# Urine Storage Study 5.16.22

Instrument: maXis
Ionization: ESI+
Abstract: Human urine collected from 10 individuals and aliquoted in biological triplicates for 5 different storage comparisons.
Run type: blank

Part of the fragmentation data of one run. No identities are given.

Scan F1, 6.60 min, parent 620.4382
above 30% of base peak: m/z 477.990 / 540.005 / 558.015
10-30%: m/z 351.960 / 393.973 / 413.978 / 415.974 / 455.988 / 475.995 / 541.009
below 10%: m/z 125.993 / 269.934 / 277.217 / 287.948 / 289.942 / 331.953 / 353.958 / 391.974 / 395.965 / 457.984 / 478.993 / 559.026

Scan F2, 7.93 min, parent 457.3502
above 30% of base peak: m/z 457.351
below 10%: m/z 197.080

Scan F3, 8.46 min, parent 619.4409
above 30% of base peak: m/z 477.989 / 540.006 / 558.018
10-30%: m/z 331.955 / 393.971 / 413.976 / 415.972 / 455.987 / 475.995 / 541.008
below 10%: m/z 287.945 / 289.944 / 329.957 / 351.962 / 352.945 / 353.962 / 391.975 / 395.964 / 416.964 / 457.985 / 476.993 / 478.989

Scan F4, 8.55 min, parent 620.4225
above 30% of base peak: m/z 477.989 / 540.006 / 558.017
10-30%: m/z 331.956 / 393.971 / 413.974 / 415.972 / 455.988 / 475.994 / 541.010
below 10%: m/z 274.931 / 289.943 / 291.941 / 329.959 / 333.949 / 351.958 / 353.959 / 391.977 / 395.964 / 457.987 / 478.985 / 559.023

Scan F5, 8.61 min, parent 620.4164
above 30% of base peak: m/z 477.990 / 540.007 / 558.017
10-30%: m/z 331.953 / 393.973 / 413.978 / 415.972 / 455.987 / 475.990
below 10%: m/z 204.974 / 269.935 / 289.946 / 290.929 / 329.960 / 333.951 / 351.960 / 353.955 / 373.969 / 395.969 / 457.984 / 478.987 / 541.011

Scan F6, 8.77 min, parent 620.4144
above 30% of base peak: m/z 477.990 / 540.005 / 558.016
10-30%: m/z 393.970 / 413.975 / 455.989 / 475.994 / 541.009
below 10%: m/z 125.990 / 267.942 / 269.939 / 287.948 / 289.942 / 331.953 / 351.961 / 353.955 / 391.979 / 415.973 / 457.982 / 478.990 / 559.020 / 620.411

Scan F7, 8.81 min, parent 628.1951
above 30% of base peak: m/z 223.064 / 285.011 / 299.063 / 355.071 / 356.069
10-30%: m/z 73.047 / 224.064 / 225.045 / 281.052 / 300.063 / 357.070 / 359.030 / 371.100 / 429.089
below 10%: m/z 149.044 / 267.001 / 286.008 / 297.085 / 301.060 / 360.028 / 372.102 / 373.094

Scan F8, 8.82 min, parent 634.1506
above 30% of base peak: m/z 634.152
10-30%: m/z 223.064 / 357.067 / 358.068
below 10%: m/z 167.058 / 181.089 / 195.097 / 225.059 / 226.058 / 227.051 / 285.009 / 286.013 / 301.061 / 302.058 / 341.154 / 355.071 / 356.074 / 359.068 / 631.330

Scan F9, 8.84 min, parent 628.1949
above 30% of base peak: m/z 223.062 / 285.011 / 299.062 / 355.070 / 356.072
10-30%: m/z 73.049 / 207.035 / 224.065 / 225.043 / 281.050 / 286.013 / 341.018 / 357.071 / 359.030 / 371.103
below 10%: m/z 133.087 / 167.057 / 197.078 / 226.041 / 300.063 / 360.026 / 429.078

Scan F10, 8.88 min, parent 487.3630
above 30% of base peak: m/z 487.360
10-30%: m/z 485.313
below 10%: m/z 195.106 / 281.135 / 371.166

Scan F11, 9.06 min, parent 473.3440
above 30% of base peak: m/z 473.346
10-30%: m/z 471.334

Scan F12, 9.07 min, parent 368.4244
above 30% of base peak: m/z 368.426
10-30%: m/z 268.263 / 324.328
below 10%: m/z 133.093 / 137.058 / 164.111 / 179.103 / 181.083 / 209.077 / 325.330

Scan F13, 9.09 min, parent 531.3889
above 30% of base peak: m/z 531.387
10-30%: m/z 529.410
below 10%: m/z 135.107 / 153.058 / 205.087 / 371.162 / 529.326

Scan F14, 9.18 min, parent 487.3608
above 30% of base peak: m/z 487.361
10-30%: m/z 485.393
below 10%: m/z 123.044 / 371.157 / 419.177 / 485.349

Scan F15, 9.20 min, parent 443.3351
above 30% of base peak: m/z 443.334
below 10%: m/z 123.043 / 209.078 / 255.119 / 386.185 / 441.294

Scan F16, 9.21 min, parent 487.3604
above 30% of base peak: m/z 487.358
10-30%: m/z 485.391
below 10%: m/z 133.084

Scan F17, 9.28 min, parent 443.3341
above 30% of base peak: m/z 443.336
below 10%: m/z 73.049 / 123.043 / 165.095 / 359.027 / 441.340

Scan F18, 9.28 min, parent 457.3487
above 30% of base peak: m/z 457.350
10-30%: m/z 123.040 / 455.333
below 10%: m/z 137.060 / 197.083 / 207.101 / 209.079 / 251.123

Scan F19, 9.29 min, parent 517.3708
above 30% of base peak: m/z 517.370
10-30%: m/z 515.364 / 515.390
below 10%: m/z 123.039 / 251.093 / 260.163 / 515.274

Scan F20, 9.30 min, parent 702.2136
above 30% of base peak: m/z 223.064 / 285.011 / 299.063 / 355.070 / 356.071 / 359.029
10-30%: m/z 167.056 / 225.044 / 281.052 / 300.063 / 341.020 / 357.069 / 360.030 / 371.102 / 429.090 / 430.093
below 10%: m/z 149.045 / 224.065 / 267.000 / 361.026 / 372.105 / 373.081

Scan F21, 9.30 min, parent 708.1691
above 30% of base peak: m/z 708.173
10-30%: m/z 225.064 / 302.060 / 356.073 / 357.069 / 361.023 / 705.515
below 10%: m/z 149.132 / 193.084 / 209.084 / 223.063 / 224.067 / 286.012 / 300.064 / 333.279 / 355.075 / 358.070 / 359.069 / 361.241 / 385.176 / 705.398 / 706.376

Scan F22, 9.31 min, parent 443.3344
above 30% of base peak: m/z 443.334
10-30%: m/z 197.079
below 10%: m/z 181.082 / 193.082 / 255.120 / 441.238 / 441.356

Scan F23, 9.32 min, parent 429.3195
above 30% of base peak: m/z 429.319
below 10%: m/z 87.046 / 121.102 / 324.332 / 325.329 / 371.164 / 427.218 / 427.305 / 427.336

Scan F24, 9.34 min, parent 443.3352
above 30% of base peak: m/z 443.335
below 10%: m/z 123.041 / 255.117 / 441.299

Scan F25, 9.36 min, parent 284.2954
above 30% of base peak: m/z 284.296
below 10%: m/z 95.085

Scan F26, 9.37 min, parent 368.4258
above 30% of base peak: m/z 368.426
10-30%: m/z 324.326
below 10%: m/z 133.088 / 179.067 / 181.079 / 183.063 / 255.131 / 268.259 / 325.323

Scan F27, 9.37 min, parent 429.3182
above 30% of base peak: m/z 429.319
10-30%: m/z 427.302
below 10%: m/z 197.077 / 209.081 / 311.298 / 324.326 / 426.291 / 427.240 / 427.338

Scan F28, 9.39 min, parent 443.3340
above 30% of base peak: m/z 443.335
below 10%: m/z 123.042 / 124.046 / 181.085 / 255.123 / 381.211 / 441.286

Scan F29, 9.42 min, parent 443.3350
above 30% of base peak: m/z 443.335
below 10%: m/z 123.081 / 149.022 / 165.090 / 315.179 / 441.311 / 441.353

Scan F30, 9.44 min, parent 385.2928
above 30% of base peak: m/z 324.325 / 385.291
10-30%: m/z 121.064
below 10%: m/z 95.086 / 123.041 / 165.094 / 255.124 / 383.275
